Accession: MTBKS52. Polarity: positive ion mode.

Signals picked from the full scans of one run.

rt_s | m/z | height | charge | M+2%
763 | 109.026 | 6.1e0 | - | -
763 | 496.432 | 5.1e0 | - | -
764 | 182.968 | 7.1e1 | 1 | -
764 | 100.012 | 2.2e1 | - | -
764 | 282.919 | 9.1e0 | - | -
764 | 127.974 | 7.1e0 | - | -
765 | 141.959 | 5.7e1 | - | -
765 | 241.893 | 2.9e1 | - | -
765 | 117.962 | 1.4e1 | - | -
765 | 527.273 | 9.1e0 | - | -
765 | 112.952 | 6.1e0 | - | -
765 | 101.966 | 6.1e0 | - | -
766 | 473.359 | 9.3e1 | - | -
766 | 158.970 | 5.8e1 | - | -
766 | 101.506 | 9.1e0 | - | -
767 | 140.953 | 2.0e1 | - | -
767 | 299.883 | 6.1e0 | - | -
767 | 561.391 | 1.9e1 | - | -
768 | 144.988 | 1.6e1 | - | -
768 | 341.262 | 1.7e1 | - | -
768 | 336.253 | 1.2e1 | - | -
768 | 108.021 | 7.1e0 | - | -
769 | 433.241 | 1.4e1 | - | -
769 | 284.917 | 9.1e0 | - | -
769 | 130.974 | 2.2e1 | - | -
769 | 117.967 | 1.7e1 | - | -
769 | 108.961 | 1.5e1 | - | -
770 | 223.995 | 4.9e1 | - | -
770 | 335.260 | 4.1e1 | - | -
770 | 159.971 | 1.3e1 | - | -
770 | 101.015 | 7.1e0 | - | -
770 | 545.438 | 4.1e0 | - | -
770 | 241.897 | 2.9e1 | - | -
770 | 139.028 | 6.1e0 | - | -
771 | 111.519 | 4.2e1 | - | -
771 | 140.957 | 3.8e1 | - | -
771 | 137.982 | 1.8e1 | - | -
771 | 153.952 | 1.6e1 | - | -
772 | 100.513 | 6.2e1 | - | -
772 | 115.967 | 3.7e1 | - | -
772 | 183.971 | 1.8e1 | - | -
772 | 564.521 | 9.1e0 | - | -
772 | 417.257 | 3.0e0 | - | -
773 | 145.954 | 2.2e1 | - | -
773 | 182.975 | 8.6e1 | - | -
773 | 155.972 | 9.7e0 | - | -
773 | 102.090 | 8.1e0 | - | -
774 | 100.956 | 9.1e0 | - | -
774 | 149.035 | 7.0e0 | - | -
774 | 156.990 | 1.6e1 | - | -
774 | 584.463 | 4.1e0 | - | -
775 | 385.299 | 9.5e1 | - | -
775 | 124.964 | 1.4e1 | - | -
775 | 727.485 | 6.1e0 | - | -
775 | 101.973 | 4.1e0 | - | -
776 | 223.994 | 5.9e1 | - | -
776 | 812.482 | 1.7e1 | - | -
776 | 130.962 | 1.4e1 | - | -
776 | 339.154 | 1.0e1 | - | -
776 | 128.954 | 3.3e1 | - | -
777 | 125.969 | 2.2e1 | - | -
777 | 101.070 | 1.8e1 | - | -
777 | 313.906 | 1.1e1 | - | -
777 | 224.995 | 1.1e1 | - | -
777 | 829.478 | 7.1e0 | - | -
777 | 186.979 | 5.3e1 | - | -
777 | 108.023 | 1.1e1 | - | -
778 | 141.000 | 4.6e1 | - | -
778 | 113.016 | 3.7e1 | - | -
778 | 100.015 | 2.0e1 | - | -
778 | 178.990 | 1.3e1 | - | -
778 | 149.030 | 1.0e1 | - | -
779 | 113.967 | 4.7e1 | - | -
779 | 159.964 | 1.0e1 | - | -
780 | 614.473 | 1.4e1 | - | -
780 | 195.993 | 1.5e1 | - | -
780 | 151.986 | 1.3e1 | - | -
780 | 101.007 | 9.7e0 | - | -
781 | 385.292 | 6.8e1 | - | -
781 | 341.273 | 6.3e1 | - | -
781 | 158.971 | 5.9e1 | - | -
781 | 115.966 | 3.7e1 | - | -
781 | 186.986 | 3.5e1 | - | -
781 | 113.022 | 2.9e1 | - | -
781 | 115.972 | 4.0e1 | - | -
781 | 137.965 | 2.0e1 | - | -
781 | 683.470 | 1.2e1 | - | -
781 | 522.490 | 1.0e1 | - | -
782 | 139.993 | 9.7e1 | - | -
782 | 549.410 | 6.3e1 | - | -
782 | 112.520 | 4.1e1 | - | -
782 | 929.485 | 1.1e1 | - | -
782 | 124.957 | 1.1e1 | - | -
782 | 145.959 | 2.0e1 | - | -
783 | 141.968 | 8.8e1 | - | -
783 | 114.019 | 1.0e1 | - | -
783 | 128.955 | 2.3e1 | - | -
784 | 143.964 | 5.6e1 | - | -
785 | 182.976 | 7.6e1 | - | -
785 | 683.376 | 6.1e0 | - | -
785 | 465.229 | 7.1e1 | - | -
785 | 926.407 | 1.7e1 | - | -
785 | 101.017 | 1.1e1 | - | -
786 | 711.482 | 8.2e1 | - | -
786 | 890.562 | 5.9e1 | - | -
786 | 464.716 | 1.3e1 | - | -
786 | 112.522 | 3.4e1 | - | -
786 | 550.416 | 2.5e1 | - | -
787 | 140.996 | 4.3e1 | - | -
788 | 145.953 | 2.2e1 | - | -
788 | 143.969 | 6.6e1 | - | -
788 | 113.967 | 3.6e1 | - | -
788 | 429.337 | 3.0e1 | - | -
788 | 284.912 | 1.7e1 | - | -
788 | 424.383 | 1.3e1 | - | -
789 | 466.707 | 9.1e0 | - | -
789 | 101.020 | 6.7e0 | - | -
790 | 141.000 | 4.5e1 | - | -
790 | 146.988 | 7.6e0 | - | -
791 | 112.521 | 3.6e1 | - | -
791 | 101.071 | 2.5e1 | - | -
791 | 114.079 | 1.1e1 | - | -
791 | 111.977 | 1.0e1 | - | -
791 | 124.965 | 1.0e1 | - | -
791 | 184.991 | 7.9e1 | - | -
791 | 108.966 | 1.6e1 | - | -
792 | 102.509 | 8.1e0 | - | -
792 | 143.964 | 5.7e1 | - | -
793 | 546.414 | 2.6e1 | - | -
793 | 108.029 | 9.1e0 | - | -
793 | 110.020 | 4.5e1 | - | -
793 | 507.344 | 2.0e1 | - | -
793 | 108.962 | 1.3e1 | - | -
793 | 482.416 | 1.3e1 | - | -
793 | 101.015 | 1.0e1 | - | -
794 | 182.969 | 8.1e1 | - | -
794 | 223.998 | 5.0e1 | - | -
794 | 117.962 | 1.7e1 | - | -
795 | 615.490 | 8.1e0 | - | -
795 | 113.019 | 3.6e1 | - | -
795 | 128.950 | 1.4e1 | - | -
795 | 167.998 | 9.1e0 | - | -
796 | 433.231 | 1.0e1 | - | -
796 | 100.510 | 7.3e1 | - | -
797 | 473.139 | 9.1e0 | - | -
797 | 223.994 | 5.1e1 | - | -
797 | 108.024 | 9.1e0 | - | -
797 | 114.077 | 8.1e0 | - | -
798 | 115.969 | 3.8e1 | - | -
798 | 140.961 | 2.6e1 | - | -
798 | 463.291 | 1.7e1 | - | -
798 | 166.992 | 1.0e1 | - | -
798 | 100.958 | 9.0e0 | - | -
799 | 109.969 | 6.5e0 | - | -
799 | 100.965 | 6.1e0 | - | -
799 | 101.072 | 2.7e1 | - | -
799 | 575.422 | 2.6e1 | - | -
800 | 111.523 | 6.0e1 | - | -
800 | 331.287 | 5.1e0 | - | -
800 | 487.378 | 4.5e1 | - | -
801 | 139.993 | 9.4e1 | - | -
801 | 185.986 | 8.1e0 | - | -
801 | 110.959 | 7.0e0 | - | -
801 | 482.401 | 2.7e1 | - | -
802 | 165.992 | 4.1e1 | - | -
802 | 443.336 | 3.1e1 | - | -
802 | 101.511 | 1.3e1 | - | -
803 | 128.959 | 1.9e1 | - | -
803 | 101.014 | 1.0e1 | - | -
803 | 101.963 | 8.1e0 | - | -
804 | 224.992 | 1.5e1 | - | -
804 | 113.022 | 3.0e1 | - | -
804 | 137.969 | 2.6e1 | - | -
805 | 610.613 | 6.1e0 | - | -
805 | 112.521 | 3.2e1 | - | -
805 | 580.595 | 8.1e0 | - | -
806 | 125.968 | 1.4e1 | - | -
806 | 487.367 | 6.0e1 | - | -
806 | 526.438 | 2.3e1 | - | -
806 | 150.002 | 1.0e1 | - | -
806 | 163.996 | 8.1e0 | - | -
807 | 531.273 | 1.0e2 | - | -
807 | 182.972 | 8.9e1 | - | -
807 | 438.391 | 1.6e1 | - | -
807 | 179.002 | 1.4e1 | - | -
808 | 509.295 | 8.3e1 | - | -
808 | 174.957 | 5.1e0 | - | -
808 | 186.983 | 4.8e1 | - | -
808 | 145.960 | 2.7e1 | - | -
808 | 482.485 | 1.5e1 | - | -
809 | 457.236 | 6.8e1 | - | -
809 | 112.518 | 4.6e1 | - | -
809 | 115.969 | 3.4e1 | - | -
809 | 113.964 | 3.0e1 | - | -
809 | 444.350 | 2.0e1 | - | -
809 | 100.015 | 1.8e1 | - | -
809 | 482.385 | 1.7e1 | - | -
810 | 385.299 | 1.3e1 | - | -
811 | 165.989 | 3.6e1 | - | -
811 | 438.402 | 2.5e1 | 1 | -
811 | 101.069 | 1.9e1 | - | -
811 | 245.879 | 1.4e1 | - | -
811 | 128.959 | 1.3e1 | - | -
811 | 108.966 | 1.7e1 | - | -
812 | 125.973 | 1.9e1 | - | -
812 | 943.573 | 1.4e1 | - | -
813 | 141.000 | 5.6e1 | - | -
814 | 110.022 | 4.4e1 | - | -
814 | 571.204 | 1.2e1 | - | -
814 | 338.287 | 9.2e1 | - | -
814 | 186.979 | 4.7e1 | - | -
814 | 140.964 | 2.3e1 | - | -
814 | 245.240 | 1.3e1 | - | -
814 | 570.485 | 1.0e1 | - | -
814 | 274.902 | 9.6e0 | - | -
815 | 141.979 | 7.6e1 | - | -
815 | 616.399 | 7.1e0 | - | -
815 | 433.262 | 6.1e0 | - | -
816 | 482.452 | 2.1e1 | - | -
816 | 435.258 | 8.2e1 | - | -
816 | 223.996 | 7.3e1 | - | -
816 | 593.126 | 9.1e0 | - | -
816 | 130.968 | 8.1e0 | - | -
817 | 241.887 | 2.0e1 | - | -
817 | 128.956 | 1.7e1 | - | -
817 | 870.556 | 1.3e1 | - | -
817 | 418.251 | 4.3e1 | - | -
818 | 634.660 | 8.1e0 | - | -
819 | 143.968 | 6.2e1 | - | -
819 | 165.993 | 4.7e1 | - | -
819 | 115.972 | 4.5e1 | - | -
819 | 443.339 | 4.1e1 | - | -
819 | 458.240 | 2.9e1 | - | -
819 | 137.972 | 2.7e1 | - | -
819 | 108.017 | 8.1e0 | - | -
819 | 295.910 | 7.5e0 | - | -
819 | 182.972 | 9.8e1 | - | -
819 | 117.968 | 1.8e1 | - | -
820 | 140.958 | 2.7e1 | - | -
820 | 258.901 | 1.2e1 | - | -
820 | 109.967 | 6.1e0 | - | -
820 | 604.576 | 1.2e1 | - | -
821 | 115.966 | 3.1e1 | - | -
821 | 113.018 | 4.2e1 | - | -
821 | 101.009 | 1.4e1 | - | -
822 | 143.968 | 6.7e1 | - | -
822 | 153.964 | 1.4e1 | - | -
822 | 101.073 | 2.9e1 | - | -
822 | 529.399 | 1.1e1 | - | -
823 | 869.524 | 1.3e1 | - | -
823 | 165.996 | 2.7e1 | - | -
823 | 633.419 | 9.1e0 | - | -
824 | 115.971 | 4.3e1 | - | -
824 | 144.986 | 2.2e1 | - | -
824 | 101.509 | 1.5e1 | - | -
824 | 114.087 | 9.9e0 | - | -
824 | 108.012 | 5.1e0 | - | -
824 | 417.247 | 7.1e1 | - | -
824 | 149.990 | 1.1e1 | - | -
824 | 477.416 | 4.1e0 | - | -
825 | 154.977 | 4.9e1 | - | -
825 | 452.426 | 1.8e1 | - | -
826 | 141.974 | 8.0e1 | - | -
826 | 140.997 | 5.5e1 | - | -
826 | 277.223 | 2.5e1 | - | -
827 | 139.993 | 1.1e2 | - | -
827 | 336.333 | 5.5e1 | - | -
827 | 607.269 | 3.5e1 | - | -
827 | 604.558 | 1.1e1 | - | -
827 | 110.021 | 3.9e1 | - | -
827 | 399.320 | 3.1e1 | - | -
827 | 100.012 | 2.0e1 | - | -
827 | 245.884 | 1.8e1 | - | -
827 | 256.914 | 1.3e1 | - | -
827 | 100.961 | 1.0e1 | - | -
828 | 113.969 | 3.6e1 | - | -
828 | 438.398 | 2.5e1 | - | -
828 | 493.181 | 1.9e1 | - | -
828 | 546.380 | 1.8e1 | - | -
828 | 489.162 | 1.4e1 | - | -
828 | 101.502 | 1.1e1 | - | -
829 | 355.276 | 1.1e1 | - | -
829 | 634.622 | 1.1e1 | - | -
829 | 313.908 | 1.7e1 | - | -
830 | 112.519 | 4.5e1 | - | -
830 | 243.895 | 3.6e1 | - | -
830 | 263.242 | 3.1e1 | - | -
830 | 108.968 | 7.8e0 | - | -
830 | 137.973 | 2.7e1 | - | -
830 | 746.568 | 2.0e1 | - | -
830 | 113.520 | 8.1e0 | - | -
831 | 115.970 | 3.8e1 | - | -
831 | 517.382 | 2.9e1 | - | -
831 | 100.510 | 7.3e1 | - | -
831 | 466.452 | 2.1e1 | - | -
831 | 394.359 | 1.0e1 | - | -
832 | 184.993 | 1.0e2 | - | -
832 | 524.382 | 8.8e1 | - | -
832 | 124.962 | 1.3e1 | - | -
832 | 508.439 | 1.0e1 | - | -
832 | 624.609 | 7.1e0 | - | -
832 | 443.347 | 2.7e1 | - | -
833 | 429.317 | 6.5e1 | - | -
833 | 113.966 | 2.8e1 | - | -
833 | 146.977 | 1.2e1 | - | -
833 | 100.954 | 1.0e1 | - | -
833 | 142.988 | 2.9e1 | - | -
833 | 492.460 | 1.5e1 | - | -
833 | 691.417 | 1.1e1 | - | -
834 | 530.181 | 7.1e0 | - | -
834 | 363.317 | 2.4e1 | - | -
834 | 137.963 | 1.9e1 | - | -
835 | 141.002 | 6.0e1 | - | -
836 | 101.079 | 2.0e1 | - | -
836 | 630.607 | 1.1e1 | - | -
836 | 377.336 | 7.6e0 | - | -
836 | 113.522 | 6.1e0 | - | -
836 | 100.012 | 2.2e1 | - | -
836 | 536.174 | 1.3e1 | - | -
836 | 579.562 | 7.1e0 | - | -
837 | 143.966 | 7.5e1 | - | -
837 | 117.960 | 1.0e1 | - | -
837 | 103.962 | 7.1e0 | - | -
838 | 241.898 | 2.9e1 | - | -
838 | 109.968 | 7.1e0 | - | -
838 | 516.441 | 5.1e0 | - | -
838 | 100.512 | 6.0e1 | - | -
838 | 112.521 | 3.7e1 | - | -
838 | 496.482 | 1.7e1 | - | -
838 | 502.414 | 9.1e0 | - | -
839 | 440.431 | 1.4e1 | - | -
840 | 539.198 | 8.8e1 | - | -
840 | 115.965 | 2.9e1 | - | -
840 | 144.989 | 2.5e1 | - | -
840 | 520.486 | 9.0e0 | - | -
840 | 447.263 | 9.8e1 | - | -
840 | 540.212 | 3.4e1 | - | -
840 | 594.621 | 1.3e1 | - | -
841 | 102.091 | 6.1e0 | - | -
841 | 113.018 | 3.8e1 | - | -
841 | 154.977 | 3.3e1 | - | -
841 | 615.426 | 1.2e1 | - | -
842 | 140.952 | 1.6e1 | - | -
842 | 562.527 | 1.4e1 | - | -
843 | 101.507 | 1.1e1 | - | -
843 | 114.072 | 5.1e0 | - | -
843 | 482.400 | 1.8e1 | - | -
844 | 223.995 | 6.8e1 | - | -
844 | 141.000 | 5.3e1 | - | -
844 | 101.014 | 1.2e1 | - | -
844 | 126.975 | 8.1e0 | - | -
844 | 101.074 | 3.0e1 | - | -
844 | 245.886 | 1.7e1 | - | -
845 | 339.298 | 9.6e0 | - | -
845 | 113.015 | 3.1e1 | - | -
845 | 178.995 | 1.8e1 | - | -
846 | 302.989 | 6.5e1 | - | -
846 | 143.965 | 5.4e1 | - | -
846 | 493.182 | 1.4e1 | - | -
846 | 606.572 | 1.0e1 | - | -
847 | 578.191 | 7.5e1 | 1 | -
847 | 538.533 | 1.7e1 | - | -
847 | 125.975 | 1.2e1 | - | -
847 | 501.356 | 1.1e1 | - | -
847 | 484.485 | 9.3e0 | - | -
847 | 184.994 | 7.6e1 | - | -
847 | 100.507 | 5.6e1 | - | -
848 | 572.501 | 1.2e1 | - | -
848 | 374.313 | 1.0e2 | - | -
848 | 506.270 | 9.9e1 | - | -
848 | 352.329 | 9.1e1 | - | -
848 | 457.236 | 4.4e1 | - | -
848 | 115.967 | 2.5e1 | - | -
848 | 291.610 | 1.9e1 | - | -
848 | 565.222 | 9.1e0 | - | -
849 | 333.160 | 4.5e1 | - | -
849 | 815.446 | 1.5e1 | - | -
850 | 630.596 | 1.4e1 | - | -
851 | 965.543 | 4.7e1 | - | -
851 | 917.559 | 2.1e1 | - | -
851 | 815.446 | 1.5e1 | - | -
851 | 560.519 | 1.9e1 | - | -
851 | 616.440 | 1.4e1 | - | -
852 | 483.279 | 9.9e1 | - | -
852 | 261.228 | 4.6e1 | - | -
852 | 417.255 | 4.2e1 | - | -
852 | 235.170 | 2.1e1 | - | -
852 | 149.030 | 7.1e0 | - | -
853 | 114.076 | 1.1e1 | - | -
853 | 538.198 | 2.4e1 | - | -
853 | 100.013 | 2.3e1 | - | -
853 | 494.462 | 2.2e1 | - | -
853 | 604.578 | 2.0e1 | - | -
853 | 270.604 | 1.7e1 | - | -
854 | 987.533 | 5.8e1 | - | -
854 | 112.521 | 3.5e1 | - | -
854 | 158.970 | 2.0e1 | - | -
854 | 578.199 | 8.7e1 | - | -
855 | 497.329 | 6.6e1 | - | -
855 | 579.214 | 3.1e1 | - | -
